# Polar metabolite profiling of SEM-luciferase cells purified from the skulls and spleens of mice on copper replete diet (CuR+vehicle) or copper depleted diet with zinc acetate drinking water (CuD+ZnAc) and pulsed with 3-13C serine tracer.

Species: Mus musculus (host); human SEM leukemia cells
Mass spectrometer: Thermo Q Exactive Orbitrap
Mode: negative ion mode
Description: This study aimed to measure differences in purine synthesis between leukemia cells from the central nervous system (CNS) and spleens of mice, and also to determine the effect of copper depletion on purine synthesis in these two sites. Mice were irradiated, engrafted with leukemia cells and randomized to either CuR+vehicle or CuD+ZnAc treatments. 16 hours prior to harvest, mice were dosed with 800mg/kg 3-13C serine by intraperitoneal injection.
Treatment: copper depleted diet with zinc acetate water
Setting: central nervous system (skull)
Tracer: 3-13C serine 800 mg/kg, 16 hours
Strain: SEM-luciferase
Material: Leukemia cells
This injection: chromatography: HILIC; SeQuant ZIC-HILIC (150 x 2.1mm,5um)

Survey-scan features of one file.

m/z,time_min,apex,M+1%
313.005,11.19,3.1e6,8
205.036,11.19,1.3e6,-
259.023,11.19,1.0e6,-
305.053,11.19,9.8e5,-
425.075,11.19,2.8e5,-
247.058,11.19,2.3e5,-
237.027,11.19,2.1e5,-
441.071,11.21,6.7e5,-
289.069,11.21,5.0e5,-
202.036,11.21,2.2e5,-
124.004,11.21,2.2e5,-
123.995,11.21,2.0e5,-
193.062,11.21,1.9e5,-
423.060,11.21,1.8e5,-
197.997,11.23,1.4e6,-
393.050,11.23,9.5e5,-
193.036,11.23,6.5e5,-
426.059,11.23,3.8e5,-
283.068,11.23,2.4e5,-
298.157,11.23,2.0e5,-
155.990,11.23,1.6e5,-
390.983,11.25,4.4e5,-
643.120,11.25,4.2e5,-
136.054,11.25,2.0e5,-
129.056,11.25,1.9e5,-
236.024,11.27,1.7e6,-
409.100,11.27,1.2e6,24
427.055,11.27,1.2e6,-
312.009,11.27,8.4e5,-
304.997,11.27,5.0e5,-
254.982,11.27,4.1e5,-
175.018,11.27,3.4e5,-
991.497,11.27,3.0e5,-
380.053,11.27,2.5e5,-
140.981,11.27,2.5e5,-
173.082,11.27,2.4e5,-
505.084,11.27,1.7e5,-
767.252,11.27,1.6e5,-
454.093,11.27,1.5e5,-
391.053,11.29,8.4e5,42
929.305,11.29,6.5e5,38
100.988,11.29,5.7e5,-
766.071,11.29,3.4e5,-
259.055,11.29,2.1e5,-
195.031,11.29,2.1e5,-
189.041,11.29,2.0e5,-
229.987,11.29,1.9e5,-
451.075,11.29,1.8e5,-
301.021,11.29,1.6e5,-
364.022,11.29,1.6e5,-
82.679,11.29,1.5e5,-
313.166,11.29,1.5e5,-
381.050,11.30,7.8e5,-
365.018,11.30,4.3e5,-
143.035,11.30,2.6e5,-
187.098,11.30,2.6e5,-
322.972,11.30,2.4e5,-
327.182,11.30,1.8e5,-
304.001,11.30,1.7e5,-
82.678,11.30,1.5e5,-
197.984,11.32,3.1e6,-
96.960,11.32,2.3e6,-
265.021,11.32,1.8e6,12
306.016,11.32,1.5e6,-
204.980,11.32,4.0e5,-
464.147,11.32,4.0e5,-
202.942,11.32,3.6e5,-
321.009,11.32,3.0e5,-
183.013,11.32,2.7e5,-
263.005,11.32,2.7e5,-
88.965,11.32,2.7e5,-
991.894,11.32,2.5e5,-
82.030,11.32,2.2e5,-
214.997,11.32,2.0e5,-
171.067,11.32,1.5e5,-
273.007,11.34,1.7e6,-
110.970,11.34,1.4e6,-
197.996,11.34,1.2e6,-
289.002,11.34,1.0e6,-
465.984,11.34,9.3e5,-
186.965,11.34,8.5e5,-
132.995,11.34,5.8e5,-
272.010,11.34,5.1e5,-
245.012,11.34,4.6e5,-
263.022,11.34,4.5e5,-
123.995,11.34,1.9e5,-
104.036,11.34,1.7e5,-
168.031,11.34,1.6e5,-
148.955,11.36,2.3e6,-
281.016,11.36,6.3e5,-
298.918,11.36,6.2e5,-
155.035,11.36,4.0e5,-
221.939,11.36,3.7e5,-
288.006,11.36,3.3e5,-
826.580,11.36,2.4e5,-
214.001,11.36,2.1e5,-
386.018,11.36,2.1e5,-
312.944,11.36,2.0e5,-
235.028,11.36,1.9e5,-
510.958,11.36,1.7e5,-
347.027,11.36,1.5e5,-
335.063,11.38,3.5e5,-
208.948,11.38,2.2e5,-
131.999,11.38,1.9e5,-
209.057,11.38,1.7e5,-
211.973,11.38,1.6e5,-
210.973,11.40,2.4e6,-
201.041,11.40,1.5e6,11
200.966,11.40,9.2e5,-
208.938,11.40,2.7e5,-
261.007,11.40,2.7e5,-
233.012,11.40,2.6e5,-
274.010,11.40,2.1e5,-
265.149,11.40,1.9e5,-
198.955,11.40,1.6e5,-
288.951,11.42,1.4e6,-
215.057,11.42,8.3e5,-
270.940,11.42,6.5e5,-
209.977,11.42,6.1e5,-
318.095,11.42,5.2e5,-
203.020,11.42,4.4e5,-
175.018,11.42,4.0e5,-
138.971,11.42,3.4e5,-
187.025,11.42,2.8e5,-
251.078,11.42,2.5e5,-
399.060,11.42,2.5e5,-
291.018,11.42,2.5e5,-
125.036,11.42,2.4e5,-
337.332,11.42,2.3e5,-
158.010,11.42,2.1e5,-
179.036,11.42,1.8e5,-
289.950,11.42,1.6e5,-
87.045,11.42,1.4e5,-
588.078,11.44,4.2e6,23
293.535,11.44,1.2e6,26
169.015,11.44,2.8e5,-
269.943,11.44,2.3e5,-
167.035,11.44,1.9e5,-
233.031,11.44,1.8e5,-
187.062,11.44,1.6e5,-
826.079,11.46,5.6e5,-
275.089,11.46,3.4e5,-
287.954,11.46,3.2e5,-
231.052,11.46,2.0e5,-
425.095,11.46,1.9e5,-
366.929,11.46,1.5e5,-
205.000,11.48,6.4e5,-
377.014,11.48,3.9e5,-
256.971,11.48,3.6e5,-
244.953,11.48,2.6e5,-
273.026,11.48,2.0e5,-
201.136,11.50,9.9e5,-
303.037,11.50,9.2e5,-
633.131,11.50,6.9e5,39
359.004,11.50,5.8e5,-
617.155,11.50,2.8e5,-
231.015,11.50,2.0e5,-
562.950,11.52,1.4e6,23
408.048,11.52,1.2e6,-
153.991,11.52,9.7e5,-
306.067,11.52,6.6e5,-
322.995,11.52,3.7e5,-
217.017,11.52,2.5e5,-
128.007,11.52,2.1e5,-
731.100,11.52,2.0e5,-
667.068,11.52,1.9e5,-
123.902,11.52,1.5e5,-
409.045,11.54,4.4e6,14
140.012,11.54,3.7e6,-
709.118,11.54,1.2e6,36
306.571,11.54,4.4e5,-
396.973,11.54,2.9e5,-
381.548,11.54,2.2e5,-
216.920,11.54,1.6e5,-
216.910,11.56,7.9e5,-
176.927,11.56,5.6e5,-
168.964,11.56,3.8e5,-
174.938,11.56,3.4e5,-
148.965,11.56,2.2e5,-
134.916,11.56,1.6e5,-
113.036,11.56,1.5e5,-
264.943,11.57,3.5e6,-
383.999,11.57,5.3e5,-
304.983,11.57,3.8e5,-
494.929,11.57,3.6e5,-
246.063,11.57,3.1e5,-
304.080,11.57,2.6e5,-
94.993,11.57,1.7e5,-
214.000,11.57,1.6e5,-
138.971,11.59,3.2e6,-
98.956,11.59,1.9e6,-
118.942,11.59,1.8e6,-
142.015,11.59,8.3e5,-
826.247,11.59,6.5e5,-
272.993,11.59,6.0e5,-
762.101,11.59,4.5e5,-
282.954,11.59,2.4e5,-
276.988,11.59,2.3e5,-
154.981,11.59,2.2e5,-
492.934,11.61,2.5e6,-
186.005,11.61,1.5e6,17
107.000,11.61,2.9e5,-
196.932,11.61,2.8e5,-
164.018,11.61,2.3e5,-
287.924,11.61,1.6e5,-
155.018,11.63,1.4e6,-
261.074,11.63,1.2e6,-
196.924,11.63,9.5e5,-
313.983,11.63,4.9e5,-
97.960,11.63,3.1e5,-
195.927,11.63,2.3e5,-
124.017,11.65,3.7e6,-
496.990,11.65,2.8e6,-
504.946,11.65,2.0e6,-
247.058,11.65,9.8e5,-
323.030,11.65,9.0e5,-
334.051,11.65,6.8e5,-
580.931,11.65,6.7e5,-
275.018,11.65,5.5e5,-
966.936,11.65,4.9e5,-
417.024,11.65,4.5e5,-
306.999,11.65,3.3e5,-
284.268,11.65,2.8e5,-
176.917,11.65,2.6e5,-
120.743,11.65,2.1e5,-
151.041,11.65,1.8e5,-
414.973,11.65,1.7e5,-
123.009,11.67,4.2e6,10
125.025,11.67,2.9e6,-
380.545,11.67,1.1e6,-
180.522,11.67,7.4e5,-
602.914,11.67,7.0e5,-
392.905,11.67,6.8e5,-
158.926,11.67,6.8e5,-
229.047,11.67,3.8e5,-
197.969,11.67,3.4e5,-
431.016,11.67,2.9e5,-
526.913,11.67,2.8e5,-
159.067,11.67,2.3e5,-
173.082,11.67,2.0e5,-
261.063,11.67,2.0e5,-
258.976,11.67,1.8e5,-
504.930,11.69,4.4e6,27
78.959,11.69,3.6e6,-
493.949,11.69,1.4e6,39
463.006,11.69,5.4e5,-
318.048,11.69,2.4e5,-
174.017,11.69,2.1e5,-
337.043,11.69,2.0e5,-
359.990,11.69,1.9e5,-
139.990,11.69,1.6e5,-
308.979,11.71,1.2e6,-
539.986,11.71,9.2e5,-
365.038,11.71,8.9e5,-
240.978,11.71,7.2e5,-
273.465,11.71,6.1e5,28
348.971,11.71,5.7e5,-
497.993,11.71,4.6e5,-
363.056,11.71,3.8e5,-
125.020,11.71,3.8e5,-
101.025,11.73,4.5e6,-
288.988,11.73,1.8e6,-
220.506,11.73,7.7e5,-
98.967,11.73,7.4e5,-
925.991,11.73,5.6e5,-
194.028,11.73,4.1e5,-
472.979,11.73,3.8e5,85
91.022,11.73,3.4e5,-
300.037,11.73,3.3e5,-
353.006,11.73,3.3e5,-
520.918,11.73,3.2e5,-
229.013,11.73,3.0e5,-
170.010,11.73,2.8e5,-
130.040,11.73,2.7e5,-
176.936,11.73,2.5e5,-
156.013,11.73,2.2e5,-
333.048,11.75,3.1e6,-
390.038,11.75,1.8e6,-
406.994,11.75,1.3e6,-
533.061,11.75,9.9e5,-
464.001,11.75,6.0e5,-
425.005,11.75,4.5e5,-
696.966,11.75,4.1e5,-
407.029,11.77,7.7e5,-
212.990,11.77,7.5e5,-
416.029,11.77,4.2e5,-
123.994,11.77,2.5e5,-
362.052,11.79,1.8e6,-
375.039,11.79,1.6e6,16
217.017,11.79,1.5e6,-
231.000,11.79,4.7e5,-
310.970,11.79,4.3e5,-
406.033,11.79,2.3e5,-
108.004,11.81,1.5e6,-
213.002,11.81,1.2e6,-
129.031,11.82,5.5e5,-
216.020,11.82,3.8e5,-
405.031,11.84,5.4e5,-
191.091,11.84,4.9e5,-
172.026,11.84,4.5e5,-
137.036,11.84,3.1e5,-
290.969,11.86,4.1e6,-
78.959,11.86,1.9e6,-
211.002,11.86,9.2e5,-
96.978,11.86,5.5e5,-
143.108,11.86,3.3e5,-
153.990,11.88,4.2e6,-
294.994,11.88,3.0e6,-
191.030,11.88,1.5e6,-
359.027,11.88,1.3e6,-
259.023,11.88,1.1e6,-
167.989,11.88,6.8e5,-
140.997,11.88,4.3e5,-
107.000,11.90,1.2e6,-
197.955,11.90,1.1e6,-
241.012,11.90,8.3e5,-
98.991,11.90,7.4e5,-
153.976,11.90,6.8e5,-
360.972,11.90,5.8e5,-
123.987,11.90,5.1e5,-
123.994,11.92,1.1e6,-
164.018,11.92,1.0e6,-
161.036,11.92,9.6e5,-
154.985,11.92,7.7e5,-
193.008,11.92,6.9e5,-
372.972,11.92,5.6e5,-
476.897,11.92,5.2e5,-
107.992,11.94,4.2e6,-
181.014,11.94,2.3e6,-
168.991,11.94,1.7e6,-
155.977,11.94,1.3e6,-
459.907,11.94,8.2e5,-
154.009,11.94,7.2e5,-
219.969,11.96,2.9e6,-
107.996,11.96,2.0e6,-
153.988,11.96,1.5e6,-
92.998,11.96,5.1e5,-
283.070,11.96,5.1e5,-
98.490,11.98,4.6e6,-
474.899,11.98,1.2e6,-
301.532,11.98,1.1e6,-
277.057,11.98,4.7e5,-
458.904,12.00,3.1e6,-
154.994,12.00,1.9e6,-
106.992,12.00,1.3e6,-
226.019,12.00,1.2e6,-
418.964,12.00,8.8e5,-
340.994,12.00,6.0e5,-
107.026,12.00,5.2e5,-
106.967,12.00,5.0e5,-
84.976,12.00,3.8e5,-
169.992,12.02,4.2e6,-
125.007,12.02,4.2e6,-
108.004,12.02,4.1e6,-
197.914,12.02,2.1e6,-
205.036,12.02,8.8e5,-
137.998,12.02,8.6e5,-
95.014,12.02,7.2e5,-
321.048,12.02,7.0e5,-
91.717,12.02,5.7e5,-
126.002,12.02,4.1e5,-
124.023,12.02,3.8e5,-
154.003,12.04,3.7e6,-
251.470,12.04,2.3e6,-
198.061,12.04,2.3e6,-
460.902,12.04,1.8e6,27
154.048,12.04,1.5e6,-
247.010,12.04,1.2e6,-
344.978,12.04,9.7e5,-
264.953,12.04,9.2e5,-
197.003,12.04,9.0e5,-
197.961,12.04,8.2e5,-
453.090,12.04,7.4e5,-
122.025,12.04,7.2e5,-
111.987,12.04,7.0e5,-
154.981,12.04,6.6e5,-
98.490,12.06,4.1e6,-
126.986,12.06,2.0e6,-
153.986,12.06,1.1e6,-
421.064,12.06,1.1e6,-
82.996,12.06,1.0e6,-
503.962,12.06,9.3e5,-
96.004,12.06,9.1e5,-
124.987,12.06,8.1e5,-
109.995,12.06,6.6e5,-
109.983,12.06,6.0e5,-
139.990,12.06,4.7e5,-
138.990,12.06,4.2e5,-
141.020,12.06,3.5e5,-
402.013,12.07,4.3e6,16
503.946,12.07,1.0e6,-
236.998,12.07,7.7e5,-
408.048,12.07,4.9e5,-
80.965,12.09,2.3e6,-
154.008,12.09,1.0e6,-
154.966,12.09,8.4e5,-
322.046,12.11,3.6e5,-
130.088,12.11,2.9e5,-
107.000,12.13,1.0e6,-
373.024,12.13,4.0e5,-
